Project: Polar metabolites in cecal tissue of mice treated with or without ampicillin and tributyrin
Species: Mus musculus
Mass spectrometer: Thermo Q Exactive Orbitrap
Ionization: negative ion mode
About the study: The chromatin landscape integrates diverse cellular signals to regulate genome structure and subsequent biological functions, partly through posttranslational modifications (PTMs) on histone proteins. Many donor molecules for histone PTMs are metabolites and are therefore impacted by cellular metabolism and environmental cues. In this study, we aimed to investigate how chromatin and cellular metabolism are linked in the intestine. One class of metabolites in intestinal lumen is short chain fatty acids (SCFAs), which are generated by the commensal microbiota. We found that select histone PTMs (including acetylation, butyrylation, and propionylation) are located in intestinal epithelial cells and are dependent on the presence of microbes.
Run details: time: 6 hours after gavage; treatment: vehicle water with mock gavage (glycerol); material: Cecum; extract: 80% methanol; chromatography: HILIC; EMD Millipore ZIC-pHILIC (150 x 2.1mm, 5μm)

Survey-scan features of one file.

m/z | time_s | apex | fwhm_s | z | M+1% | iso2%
580.972 | 863 | 3.5e4 | 8 | 1 | 9 | 20
205.072 | 864 | 2.0e5 | 19 | 1 | 9 | -
144.006 | 864 | 1.7e5 | 33 | - | - | -
111.009 | 864 | 1.7e5 | 10 | - | - | -
191.995 | 864 | 1.3e5 | 15 | - | - | -
231.099 | 864 | 7.0e4 | 14 | - | - | -
161.009 | 864 | 6.6e4 | 21 | - | - | -
163.074 | 864 | 4.6e4 | 23 | - | - | -
237.988 | 864 | 4.4e4 | 27 | - | - | -
134.036 | 864 | 4.4e4 | 23 | - | - | -
143.071 | 864 | 4.2e4 | 40 | - | - | -
184.062 | 864 | 3.8e4 | 27 | - | - | -
293.176 | 864 | 3.6e4 | 62 | - | - | -
74.025 | 866 | 3.8e5 | 21 | - | - | -
113.036 | 866 | 1.7e5 | 14 | - | - | -
59.014 | 866 | 1.1e5 | 8 | - | - | -
114.020 | 866 | 8.1e4 | 19 | - | - | -
170.021 | 866 | 5.5e4 | 14 | - | - | -
142.999 | 866 | 4.1e4 | 21 | - | - | -
278.043 | 866 | 3.9e4 | 10 | - | - | -
94.981 | 868 | 8.2e4 | 25 | - | - | -
138.988 | 868 | 7.3e4 | 17 | - | - | -
172.958 | 868 | 5.9e4 | 14 | - | - | -
166.054 | 868 | 4.7e4 | 65 | - | - | -
92.007 | 868 | 4.2e4 | 75 | - | - | -
190.036 | 868 | 4.2e4 | 27 | - | - | -
175.061 | 868 | 3.6e4 | 17 | - | - | -
189.077 | 870 | 6.5e4 | 19 | - | - | -
199.034 | 870 | 4.5e4 | 10 | - | - | -
144.030 | 870 | 4.3e4 | 17 | - | - | -
110.025 | 870 | 4.0e4 | 104 | - | - | -
125.900 | 870 | 3.5e4 | 8 | - | - | -
198.954 | 870 | 3.5e4 | 16 | - | - | -
164.984 | 872 | 4.0e4 | 25 | - | - | -
66.010 | 872 | 3.5e4 | 19 | - | - | -
198.008 | 874 | 2.3e5 | 31 | - | - | -
159.066 | 874 | 8.1e4 | 17 | - | - | -
318.076 | 874 | 4.1e4 | 12 | - | - | -
180.067 | 874 | 3.6e4 | 17 | - | - | -
787.118 | 874 | 9.4e4 | 13 | 1 | 29 | 11
282.036 | 876 | 5.7e4 | 23 | - | - | -
730.091 | 876 | 6.7e4 | 13 | 1 | 25 | -
187.061 | 878 | 4.1e4 | 19 | - | - | -
451.087 | 878 | 9.9e4 | 15 | 1 | 13 | -
467.061 | 878 | 4.4e4 | 13 | 1 | 13 | -
179.997 | 880 | 3.2e5 | 31 | 1 | 5 | -
106.041 | 880 | 2.3e5 | 6 | - | - | -
207.008 | 880 | 4.3e4 | 35 | - | - | -
429.104 | 880 | 3.9e4 | 13 | - | - | -
462.093 | 880 | 3.6e5 | 15 | 1 | 16 | 4
471.071 | 880 | 2.0e5 | 21 | 1 | 13 | 5
688.100 | 880 | 4.9e4 | 15 | 1 | 18 | -
566.049 | 880 | 3.6e4 | 15 | 1 | 18 | -
240.045 | 882 | 1.6e5 | 15 | - | - | -
62.997 | 882 | 1.1e5 | 107 | - | - | -
72.009 | 882 | 6.2e4 | 27 | - | - | -
239.049 | 882 | 3.5e4 | 15 | - | - | -
503.119 | 882 | 1.0e5 | 23 | 1 | 23 | -
837.199 | 882 | 3.7e4 | 15 | 1 | 32 | -
138.987 | 884 | 3.6e4 | 6 | - | - | -
556.165 | 884 | 1.8e5 | 19 | 1 | 20 | 5
569.098 | 884 | 1.2e5 | 15 | 1 | 17 | -
546.069 | 884 | 9.7e4 | 15 | - | - | -
492.078 | 884 | 3.8e4 | 15 | 1 | 11 | -
108.043 | 885 | 1.8e5 | 15 | - | - | -
173.045 | 885 | 7.9e4 | 21 | 1 | 12 | -
215.992 | 885 | 4.6e4 | 15 | - | - | -
387.115 | 885 | 4.0e4 | 21 | - | - | -
538.083 | 886 | 3.4e5 | 15 | 1 | 19 | -
583.095 | 886 | 1.6e5 | 17 | 1 | 17 | -
766.109 | 886 | 1.5e5 | 17 | 1 | 25 | 10
445.981 | 886 | 8.9e4 | 15 | 1 | 19 | -
599.068 | 886 | 6.8e4 | 19 | - | - | -
550.100 | 886 | 6.5e4 | 15 | 1 | 20 | 8
556.094 | 886 | 5.9e4 | 15 | 1 | 15 | -
444.034 | 886 | 4.0e4 | 17 | 1 | 20 | -
545.072 | 886 | 3.5e4 | 15 | - | - | -
196.029 | 887 | 1.4e5 | 15 | - | - | -
59.014 | 887 | 7.6e4 | 12 | - | - | -
372.052 | 887 | 4.8e4 | 19 | - | - | -
688.173 | 888 | 1.8e5 | 13 | 1 | 30 | 8
521.152 | 888 | 1.0e5 | 15 | 1 | 19 | 19
753.087 | 888 | 6.9e4 | 13 | 1 | 32 | -
542.114 | 888 | 6.2e4 | 15 | - | - | -
701.106 | 888 | 5.7e4 | 13 | 1 | 24 | 9
174.017 | 889 | 2.5e5 | 17 | - | - | -
715.102 | 890 | 1.7e5 | 13 | 1 | 25 | 8
522.088 | 890 | 1.4e5 | 12 | 1 | 21 | -
731.075 | 890 | 7.4e4 | 15 | 1 | 29 | 14
450.030 | 890 | 4.9e4 | 19 | - | - | -
588.076 | 890 | 4.1e4 | 11 | 1 | 20 | 10
66.010 | 891 | 4.5e4 | 12 | - | - | -
138.987 | 891 | 4.0e4 | 8 | - | - | -
137.036 | 891 | 3.7e4 | 88 | - | - | -
543.135 | 892 | 5.4e4 | 14 | 1 | 15 | -
134.047 | 893 | 3.7e5 | 956 | - | - | -
107.036 | 893 | 1.8e5 | 12 | - | - | -
132.057 | 893 | 5.5e4 | 14 | - | - | -
342.088 | 893 | 5.0e4 | 21 | - | - | -
241.012 | 893 | 4.6e4 | 15 | - | - | -
90.010 | 893 | 4.0e4 | 14 | - | - | -
299.025 | 893 | 3.9e4 | 21 | - | - | -
121.052 | 893 | 3.8e4 | 14 | - | - | -
136.052 | 893 | 3.8e4 | 18 | - | - | -
414.043 | 893 | 3.8e4 | 21 | - | - | -
653.141 | 893 | 2.1e5 | 14 | 1 | 25 | 7
202.072 | 895 | 3.4e4 | 16 | - | - | -
116.929 | 897 | 4.8e4 | 27 | - | - | -
68.014 | 897 | 3.7e4 | 18 | - | - | -
203.067 | 899 | 4.2e4 | 16 | - | - | -
160.976 | 899 | 3.7e4 | 54 | - | - | -
128.960 | 901 | 9.5e4 | 54 | - | - | -
125.001 | 901 | 5.4e4 | 23 | - | - | -
130.984 | 901 | 3.9e4 | 40 | - | - | -
455.085 | 901 | 2.9e5 | 21 | 1 | 16 | 4
529.122 | 901 | 4.7e4 | 19 | 1 | 19 | -
274.105 | 903 | 1.2e5 | 16 | 1 | 13 | -
324.094 | 903 | 1.0e5 | 17 | - | - | -
307.115 | 903 | 7.9e4 | 14 | - | - | -
196.054 | 903 | 5.3e4 | 23 | - | - | -
454.089 | 903 | 7.4e4 | 21 | - | - | -
191.056 | 905 | 1.3e5 | 33 | - | - | -
594.197 | 905 | 4.6e4 | 10 | 1 | 17 | -
59.014 | 907 | 8.2e4 | 8 | - | - | -
60.977 | 907 | 3.6e4 | 25 | - | - | -
534.161 | 907 | 3.4e4 | 10 | - | - | -
125.900 | 909 | 3.9e4 | 14 | - | - | -
122.985 | 911 | 6.4e4 | 17 | - | - | -
469.127 | 911 | 1.0e5 | 15 | 1 | 16 | 4
695.245 | 911 | 3.8e4 | 12 | 1 | 19 | -
329.112 | 913 | 9.8e4 | 19 | - | - | -
278.088 | 913 | 5.4e4 | 15 | - | - | -
257.078 | 913 | 4.6e4 | 10 | - | - | -
149.995 | 913 | 3.6e4 | 64 | - | - | -
146.082 | 913 | 3.4e4 | 65 | - | - | -
659.232 | 913 | 6.0e4 | 11 | 1 | 23 | 6
681.216 | 913 | 4.5e4 | 15 | 1 | 20 | -
107.036 | 914 | 2.2e5 | 10 | - | - | -
166.018 | 914 | 1.9e5 | 17 | - | - | -
218.067 | 914 | 7.0e4 | 17 | - | - | -
86.025 | 914 | 5.9e4 | 81 | - | - | -
258.038 | 914 | 4.1e4 | 10 | - | - | -
394.067 | 914 | 3.5e4 | 17 | - | - | -
121.052 | 914 | 3.4e4 | 8 | - | - | -
441.099 | 915 | 1.6e5 | 13 | 1 | 18 | 4
304.115 | 916 | 1.5e5 | 15 | 1 | 12 | -
59.014 | 916 | 1.4e5 | 10 | - | - | -
231.062 | 916 | 1.4e5 | 13 | - | - | -
236.023 | 916 | 1.2e5 | 15 | - | - | -
145.988 | 916 | 1.1e5 | 10 | - | - | -
308.099 | 916 | 8.9e4 | 11 | - | - | -
99.045 | 916 | 4.1e4 | 19 | - | - | -
455.097 | 917 | 5.8e4 | 10 | 1 | 13 | -
463.138 | 917 | 4.7e4 | 11 | 1 | 19 | -
440.103 | 917 | 4.4e4 | 13 | - | - | -
147.043 | 918 | 2.7e5 | 17 | - | - | -
72.998 | 918 | 2.1e5 | 40 | - | - | -
131.035 | 918 | 1.4e5 | 17 | - | - | -
247.094 | 918 | 1.2e5 | 13 | - | - | -
395.064 | 918 | 1.1e5 | 21 | - | - | -
334.126 | 918 | 9.4e4 | 11 | - | - | -
61.008 | 918 | 4.0e4 | 29 | - | - | -
170.046 | 920 | 1.5e5 | 17 | - | - | -
331.055 | 920 | 1.3e5 | 15 | - | - | -
145.051 | 920 | 1.2e5 | 19 | - | - | -
144.067 | 920 | 9.9e4 | 17 | - | - | -
388.065 | 920 | 4.8e4 | 15 | - | - | -
337.063 | 920 | 4.3e4 | 13 | - | - | -
166.054 | 920 | 3.7e4 | 8 | - | - | -
189.040 | 920 | 3.7e4 | 44 | - | - | -
105.019 | 922 | 1.6e5 | 65 | - | - | -
145.989 | 922 | 9.8e4 | 10 | - | - | -
334.095 | 922 | 6.1e4 | 10 | - | - | -
170.997 | 922 | 5.5e4 | 31 | - | - | -
183.971 | 922 | 4.1e4 | 15 | - | - | -
103.999 | 924 | 2.3e5 | 258 | - | - | -
261.073 | 924 | 1.3e5 | 15 | - | - | -
243.062 | 924 | 1.1e5 | 15 | - | - | -
270.029 | 924 | 5.5e4 | 31 | - | - | -
168.067 | 924 | 3.3e4 | 31 | - | - | -
99.009 | 926 | 2.0e5 | 23 | 1 | 6 | -
60.009 | 926 | 1.4e5 | 115 | - | - | -
283.030 | 926 | 1.2e5 | 17 | - | - | -
214.033 | 926 | 8.2e4 | 27 | - | - | -
185.007 | 926 | 6.2e4 | 23 | - | - | -
272.054 | 926 | 6.1e4 | 13 | - | - | -
245.013 | 926 | 5.2e4 | 13 | - | - | -
268.013 | 926 | 5.0e4 | 21 | - | - | -
204.051 | 926 | 4.8e4 | 15 | - | - | -
315.069 | 926 | 4.3e4 | 19 | - | - | -
353.037 | 926 | 4.1e4 | 11 | - | - | -
181.014 | 926 | 4.0e4 | 15 | - | - | -
282.034 | 926 | 3.5e4 | 12 | - | - | -
228.071 | 926 | 3.5e4 | 91 | - | - | -
138.020 | 926 | 3.5e4 | 75 | - | - | -
554.159 | 926 | 2.3e5 | 13 | - | - | -
471.080 | 926 | 8.6e4 | 13 | 1 | 19 | -
650.216 | 926 | 7.9e4 | 13 | 1 | 30 | 8
470.083 | 926 | 5.7e4 | 13 | - | - | -
445.083 | 926 | 4.0e4 | 13 | 1 | 19 | -
119.035 | 928 | 2.4e5 | 94 | - | - | -
366.109 | 928 | 1.6e5 | 12 | - | - | -
425.111 | 928 | 1.4e5 | 13 | 1 | 15 | -
267.072 | 928 | 1.2e5 | 17 | - | - | -
215.033 | 928 | 8.0e4 | 10 | - | - | -
207.051 | 928 | 6.8e4 | 120 | - | - | -
168.028 | 928 | 6.8e4 | 25 | - | - | -
272.089 | 928 | 5.4e4 | 15 | - | - | -
351.074 | 928 | 4.9e4 | 17 | - | - | -
345.098 | 928 | 4.2e4 | 15 | - | - | -
157.051 | 928 | 3.8e4 | 121 | - | - | -
380.072 | 928 | 3.8e4 | 15 | - | - | -
255.233 | 928 | 3.6e4 | 154 | - | - | -
424.115 | 928 | 3.5e4 | 13 | - | - | -
125.900 | 928 | 3.4e4 | 15 | - | - | -
605.175 | 928 | 1.0e5 | 12 | 1 | 24 | 7
521.099 | 928 | 5.1e4 | 12 | 1 | 17 | -
455.121 | 928 | 4.2e4 | 10 | 1 | 14 | -
301.065 | 930 | 1.1e5 | 10 | - | - | -
378.073 | 930 | 8.7e4 | 19 | - | - | -
205.053 | 930 | 7.9e4 | 15 | - | - | -
234.062 | 930 | 5.6e4 | 13 | - | - | -
278.034 | 930 | 5.2e4 | 13 | - | - | -
102.028 | 930 | 4.0e4 | 60 | - | - | -
160.062 | 932 | 2.7e5 | 15 | 1 | 7 | -
379.069 | 932 | 2.6e5 | 21 | - | - | -
102.020 | 932 | 3.9e4 | 50 | - | - | -
239.077 | 932 | 3.5e4 | 10 | - | - | -
503.162 | 932 | 7.7e4 | 19 | 1 | 22 | 5
200.056 | 934 | 2.3e5 | 13 | 1 | 11 | -
109.041 | 934 | 2.1e5 | 218 | - | - | -
107.036 | 934 | 1.6e5 | 6 | - | - | -
397.079 | 934 | 1.2e5 | 19 | 1 | 21 | -
133.027 | 934 | 1.2e5 | 15 | - | - | -
68.014 | 934 | 6.0e4 | 8 | - | - | -
92.026 | 934 | 5.4e4 | 13 | - | - | -
396.083 | 934 | 4.5e4 | 15 | - | - | -
304.079 | 934 | 4.2e4 | 15 | - | - | -
136.052 | 934 | 3.6e4 | 17 | - | - | -
72.009 | 934 | 3.5e4 | 13 | - | - | -
112.999 | 934 | 3.5e4 | 41 | - | - | -
182.046 | 934 | 3.4e4 | 15 | - | - | -
549.168 | 934 | 1.5e5 | 19 | 1 | 24 | 5
636.200 | 934 | 1.3e5 | 14 | 1 | 25 | 7
287.050 | 935 | 3.8e5 | 14 | 1 | 12 | -
112.052 | 935 | 3.4e5 | 89 | - | - | -
240.051 | 935 | 3.3e5 | 15 | 1 | 13 | -
226.040 | 935 | 1.8e5 | 15 | - | - | -
127.999 | 935 | 8.0e4 | 60 | - | - | -
218.031 | 935 | 7.3e4 | 41 | - | - | -
124.040 | 935 | 5.4e4 | 158 | - | - | -
200.005 | 935 | 4.9e4 | 19 | - | - | -
92.048 | 935 | 4.7e4 | 15 | - | - | -
154.012 | 935 | 4.5e4 | 19 | - | - | -
243.099 | 935 | 3.9e4 | 14 | - | - | -
90.010 | 935 | 3.8e4 | 33 | - | - | -
156.067 | 935 | 3.5e4 | 21 | - | - | -
557.081 | 936 | 3.7e4 | 21 | 1 | 16 | -
114.020 | 937 | 2.9e5 | 19 | - | - | -
300.049 | 937 | 1.6e5 | 27 | - | - | -
303.024 | 937 | 1.2e5 | 12 | - | - | -
132.079 | 937 | 5.2e4 | 15 | - | - | -
273.008 | 937 | 4.4e4 | 17 | - | - | -
136.037 | 937 | 4.3e4 | 12 | - | - | -
287.038 | 937 | 3.5e4 | 12 | - | - | -
620.139 | 938 | 2.1e5 | 12 | 1 | 21 | 4
642.121 | 938 | 6.1e4 | 12 | 1 | 18 | -
442.070 | 938 | 3.6e4 | 12 | 1 | 15 | -
59.014 | 939 | 2.0e5 | 14 | - | - | -
130.051 | 939 | 2.0e5 | 21 | 1 | 8 | -
61.008 | 939 | 3.6e4 | 17 | - | - | -
149.995 | 939 | 3.4e4 | 93 | - | - | -
58.030 | 939 | 3.4e4 | 8 | - | - | -
487.101 | 940 | 2.1e5 | 15 | 1 | 14 | 4
273.038 | 941 | 1.4e5 | 15 | - | - | -
200.018 | 941 | 7.9e4 | 19 | - | - | -
156.030 | 941 | 5.1e4 | 15 | - | - | -
121.052 | 941 | 4.8e4 | 27 | - | - | -
193.024 | 943 | 7.1e4 | 35 | - | - | -
130.999 | 943 | 6.5e4 | 33 | - | - | -
165.040 | 945 | 2.2e5 | 31 | - | - | -
251.023 | 945 | 1.6e5 | 21 | 1 | 10 | -
391.033 | 945 | 9.6e4 | 17 | - | - | -
304.044 | 945 | 5.6e4 | 12 | - | - | -
86.033 | 945 | 4.7e4 | 23 | - | - | -
80.975 | 945 | 4.4e4 | 56 | - | - | -
326.026 | 945 | 3.5e4 | 10 | - | - | -
78.959 | 947 | 2.9e5 | 10 | - | - | -
83.014 | 947 | 2.4e5 | 23 | 1 | 5 | 4
274.104 | 947 | 4.9e4 | 16 | - | - | -
390.036 | 947 | 3.6e4 | 14 | - | - | -
208.046 | 947 | 3.3e4 | 21 | - | - | -
409.043 | 949 | 1.8e5 | 16 | 1 | 16 | -
401.057 | 949 | 1.7e5 | 16 | 1 | 16 | -
427.054 | 949 | 1.3e5 | 14 | - | - | -
408.047 | 949 | 5.7e4 | 16 | - | - | -
197.003 | 949 | 4.4e4 | 14 | - | - | -
60.977 | 949 | 3.7e4 | 31 | - | - | -
455.086 | 949 | 3.9e5 | 25 | 1 | 17 | -
454.089 | 949 | 9.1e4 | 27 | - | - | -
131.035 | 951 | 1.9e5 | 16 | - | - | -
343.020 | 951 | 1.2e5 | 12 | - | - | -
419.068 | 951 | 1.1e5 | 16 | - | - | -
238.994 | 951 | 7.1e4 | 16 | - | - | -
211.025 | 951 | 5.0e4 | 14 | - | - | -
112.012 | 951 | 4.3e4 | 29 | - | - | -
131.024 | 951 | 3.8e4 | 19 | - | - | -
203.067 | 951 | 3.6e4 | 16 | - | - | -
492.020 | 951 | 4.1e4 | 14 | - | - | -
381.044 | 953 | 2.0e5 | 14 | 1 | 10 | 57
210.034 | 953 | 7.8e4 | 23 | - | - | -
186.041 | 953 | 6.5e4 | 25 | - | - | -
517.025 | 953 | 4.0e4 | 12 | 1 | 14 | 11
202.997 | 955 | 6.0e4 | 37 | - | - | -
211.001 | 955 | 4.2e4 | 14 | - | - | -
470.038 | 955 | 1.1e5 | 12 | 1 | 10 | -
159.030 | 957 | 4.3e4 | 23 | - | - | -
61.008 | 957 | 3.7e4 | 14 | - | - | -
533.067 | 957 | 3.6e5 | 14 | 1 | 20 | 6
553.049 | 957 | 1.3e5 | 14 | 1 | 15 | 9
620.020 | 957 | 4.9e4 | 12 | 1 | 16 | -
598.037 | 957 | 4.5e4 | 12 | - | - | -
523.042 | 957 | 3.5e4 | 14 | 1 | 15 | -
750.059 | 959 | 3.0e5 | 14 | 1 | 25 | 7
640.071 | 959 | 2.5e5 | 12 | 1 | 19 | 7
772.042 | 959 | 8.7e4 | 12 | 1 | 20 | 7
725.054 | 959 | 6.0e4 | 14 | 1 | 21 | -
508.062 | 959 | 4.5e4 | 14 | 1 | 18 | -
788.015 | 959 | 4.1e4 | 12 | 1 | 23 | 19
258.039 | 961 | 8.1e4 | 16 | - | - | -
235.004 | 961 | 4.5e4 | 110 | - | - | -
853.053 | 961 | 2.4e5 | 14 | 1 | 26 | -
448.005 | 961 | 2.3e5 | 15 | 1 | 13 | -
875.034 | 961 | 7.1e4 | 12 | - | - | -
566.124 | 961 | 3.7e4 | 15 | 1 | 31 | -
166.015 | 963 | 2.4e5 | 16 | 1 | 8 | -
122.025 | 963 | 2.1e5 | 35 | 1 | 7 | -
300.020 | 963 | 8.2e4 | 23 | - | - | -
362.021 | 963 | 4.2e4 | 13 | - | - | -
463.978 | 963 | 1.1e5 | 15 | 1 | 9 | 8
493.997 | 963 | 6.4e4 | 15 | 1 | 26 | 11
504.000 | 963 | 6.1e4 | 17 | 1 | 14 | -
548.060 | 963 | 5.1e4 | 12 | 1 | 17 | -
552.994 | 963 | 3.3e4 | 10 | 1 | 17 | -
61.008 | 965 | 3.8e4 | 10 | - | - | -
253.050 | 965 | 3.7e4 | 17 | - | - | -
341.004 | 965 | 3.6e4 | 15 | - | - | -
468.022 | 965 | 2.1e5 | 12 | 1 | 15 | 3
486.033 | 965 | 7.4e4 | 12 | 1 | 13 | -
567.064 | 965 | 6.6e4 | 12 | 1 | 20 | -
596.021 | 965 | 6.0e4 | 13 | 1 | 24 | -
106.041 | 967 | 3.4e5 | 11 | 1 | 6 | -
224.024 | 967 | 3.3e5 | 13 | 1 | 8 | -
361.018 | 967 | 3.0e5 | 13 | - | - | -
379.028 | 967 | 1.2e5 | 15 | - | - | -
110.036 | 967 | 5.2e4 | 48 | - | - | -
120.981 | 967 | 4.8e4 | 13 | - | - | -
99.020 | 967 | 4.7e4 | 176 | - | - | -
195.992 | 967 | 4.1e4 | 25 | - | - | -
145.052 | 967 | 3.7e4 | 13 | - | - | -
122.036 | 967 | 3.4e4 | 10 | - | - | -
136.052 | 967 | 3.4e4 | 19 | - | - | -
637.059 | 967 | 1.1e5 | 11 | 1 | 19 | -
659.041 | 967 | 6.6e4 | 13 | 1 | 18 | -
338.989 | 968 | 2.4e5 | 10 | - | - | -
232.010 | 968 | 4.4e4 | 13 | - | - | -
125.900 | 968 | 3.5e4 | 6 | - | - | -
628.057 | 969 | 1.8e5 | 17 | 1 | 20 | 6
644.030 | 969 | 7.8e4 | 17 | 1 | 26 | 13
632.072 | 969 | 5.8e4 | 17 | 1 | 27 | -
192.018 | 970 | 1.4e5 | 13 | - | - | -
72.998 | 970 | 1.2e5 | 25 | - | - | -
259.013 | 970 | 1.1e5 | 29 | - | - | -
104.035 | 970 | 8.4e4 | 56 | - | - | -
227.023 | 970 | 4.7e4 | 15 | - | - | -
460.086 | 971 | 1.2e5 | 13 | 1 | 18 | 23
589.119 | 971 | 6.6e4 | 13 | 1 | 29 | -
839.094 | 971 | 5.7e4 | 13 | 1 | 28 | -
662.158 | 971 | 4.9e4 | 15 | 1 | 25 | -
635.123 | 971 | 3.5e4 | 17 | - | - | -
220.988 | 972 | 4.6e4 | 45 | - | - | -
423.059 | 972 | 3.4e4 | 33 | - | - | -
448.114 | 973 | 1.3e5 | 25 | - | - | -
774.070 | 973 | 4.4e4 | 13 | 1 | 25 | -
517.038 | 973 | 4.1e4 | 11 | 1 | 22 | -
347.040 | 974 | 3.9e5 | 15 | 1 | 11 | -
124.007 | 974 | 1.6e5 | 15 | - | - | -
222.008 | 974 | 1.6e5 | 15 | - | - | -
88.041 | 974 | 1.5e5 | 203 | - | - | -
190.018 | 974 | 1.3e5 | 21 | - | - | -
137.036 | 974 | 3.5e4 | 72 | - | - | -
441.070 | 974 | 2.2e5 | 27 | 1 | 15 | 5
769.076 | 974 | 8.2e4 | 13 | 1 | 19 | -
440.073 | 974 | 5.0e4 | 27 | - | - | -
558.078 | 974 | 4.5e4 | 8 | - | - | -
785.050 | 974 | 3.5e4 | 15 | 1 | 28 | -
61.008 | 976 | 3.9e4 | 21 | - | - | -
589.025 | 976 | 5.2e4 | 23 | - | - | -
665.216 | 976 | 4.0e4 | 25 | - | - | -
776.142 | 976 | 3.7e4 | 14 | 1 | 24 | -
